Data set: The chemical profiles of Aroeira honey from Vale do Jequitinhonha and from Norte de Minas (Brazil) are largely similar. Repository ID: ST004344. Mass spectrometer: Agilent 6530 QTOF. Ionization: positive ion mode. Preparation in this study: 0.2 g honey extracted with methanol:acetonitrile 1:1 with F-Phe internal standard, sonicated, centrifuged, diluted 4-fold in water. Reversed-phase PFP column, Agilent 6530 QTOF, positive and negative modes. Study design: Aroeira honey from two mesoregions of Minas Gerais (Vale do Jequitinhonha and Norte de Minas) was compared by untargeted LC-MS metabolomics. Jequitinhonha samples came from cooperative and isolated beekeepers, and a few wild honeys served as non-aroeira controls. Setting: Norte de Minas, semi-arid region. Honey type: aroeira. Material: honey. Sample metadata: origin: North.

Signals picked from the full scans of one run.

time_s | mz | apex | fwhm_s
180 | 233.032 | 1.8e3 | 3
180 | 497.057 | 2.8e3 | 29
180 | 460.202 | 1.6e3 | 5
180 | 185.006 | 1.5e3 | 22
180 | 258.108 | 1.3e3 | 5
180 | 141.011 | 1.1e3 | 10
181 | 150.078 | 1.9e3 | 6
181 | 138.965 | 1.4e3 | 13
181 | 317.085 | 5.1e3 | 7
181 | 333.115 | 2.2e3 | 4
181 | 112.954 | 1.7e3 | 6
181 | 130.051 | 1.6e3 | 11
181 | 360.152 | 1.4e3 | 13
182 | 291.108 | 4.1e3 | 5
182 | 381.144 | 1.8e3 | 3
182 | 213.085 | 1.4e3 | 4
182 | 923.013 | 1.3e3 | 9
182 | 229.030 | 1.2e3 | 9
183 | 318.123 | 2.8e3 | 5
183 | 212.924 | 1.2e3 | 9
183 | 415.065 | 1.1e3 | 6
183 | 264.994 | 1.1e3 | 7
183 | 152.025 | 1.1e3 | 8
183 | 129.009 | 1.1e3 | 7
183 | 146.087 | 3.0e3 | 3
183 | 290.097 | 1.4e3 | 4
183 | 279.160 | 1.1e3 | 10
184 | 172.097 | 4.2e3 | 5
184 | 144.066 | 3.6e3 | 4
184 | 158.082 | 1.7e3 | 7
184 | 241.943 | 1.6e3 | 7
184 | 202.107 | 1.4e3 | 10
184 | 123.045 | 1.1e3 | 12
184 | 261.095 | 3.3e3 | 8
184 | 249.041 | 1.8e3 | 8
185 | 124.040 | 3.8e3 | 5
185 | 394.171 | 2.1e3 | 5
185 | 377.107 | 1.8e3 | 13
185 | 189.013 | 1.5e3 | 10
185 | 112.992 | 1.2e3 | 9
185 | 287.076 | 1.4e3 | 13
185 | 276.998 | 1.2e3 | 5
185 | 288.106 | 1.1e3 | 2
186 | 349.071 | 2.0e3 | 7
186 | 205.059 | 1.3e3 | 11
186 | 142.946 | 1.2e3 | 25
187 | 109.052 | 2.0e3 | 3
187 | 156.102 | 1.4e3 | 6
187 | 128.107 | 1.3e3 | 7
187 | 314.085 | 1.1e3 | 4
187 | 322.149 | 1.1e3 | 11
187 | 331.102 | 1.1e3 | 9
187 | 332.967 | 1.3e3 | 8
187 | 174.039 | 1.2e3 | 5
188 | 298.115 | 1.9e3 | 4
188 | 174.114 | 1.5e3 | 6
188 | 189.015 | 1.2e3 | 6
188 | 113.023 | 1.2e3 | 9
188 | 161.067 | 3.4e3 | 7
188 | 242.063 | 2.1e3 | 4
188 | 100.957 | 1.5e3 | 32
189 | 265.024 | 4.2e3 | 30
189 | 125.071 | 3.0e3 | 6
189 | 114.092 | 1.4e3 | 9
189 | 142.086 | 1.3e3 | 12
189 | 180.977 | 1.2e3 | 8
189 | 170.081 | 1.1e3 | 6
189 | 144.981 | 1.9e3 | 28
189 | 303.122 | 1.4e3 | 9
189 | 303.069 | 1.2e3 | 10
189 | 498.149 | 1.1e3 | 6
190 | 281.143 | 3.8e3 | 10
190 | 198.113 | 2.1e3 | 12
190 | 160.097 | 1.6e3 | 5
190 | 259.082 | 1.4e3 | 4
190 | 167.029 | 1.2e3 | 9
190 | 290.093 | 1.2e3 | 14
191 | 112.956 | 1.2e3 | 18
192 | 441.296 | 1.5e3 | 20
192 | 127.074 | 1.3e3 | 22
192 | 252.958 | 1.3e3 | 6
192 | 319.099 | 1.2e3 | 6
192 | 286.091 | 1.6e3 | 5
192 | 159.026 | 1.2e3 | 6
193 | 152.071 | 4.8e3 | 6
193 | 109.944 | 2.3e3 | 2
193 | 161.064 | 2.1e3 | 9
193 | 298.105 | 1.4e3 | 4
193 | 122.097 | 3.2e3 | 3
194 | 122.967 | 1.8e3 | 3
194 | 162.075 | 1.7e3 | 4
194 | 109.099 | 1.2e3 | 4
194 | 329.173 | 1.8e3 | 6
194 | 363.093 | 1.6e3 | 4
194 | 239.017 | 1.4e3 | 25
194 | 245.120 | 1.3e3 | 8
195 | 121.029 | 3.6e3 | 9
195 | 232.131 | 2.4e3 | 23
195 | 185.041 | 1.8e3 | 14
195 | 142.992 | 1.6e3 | 11
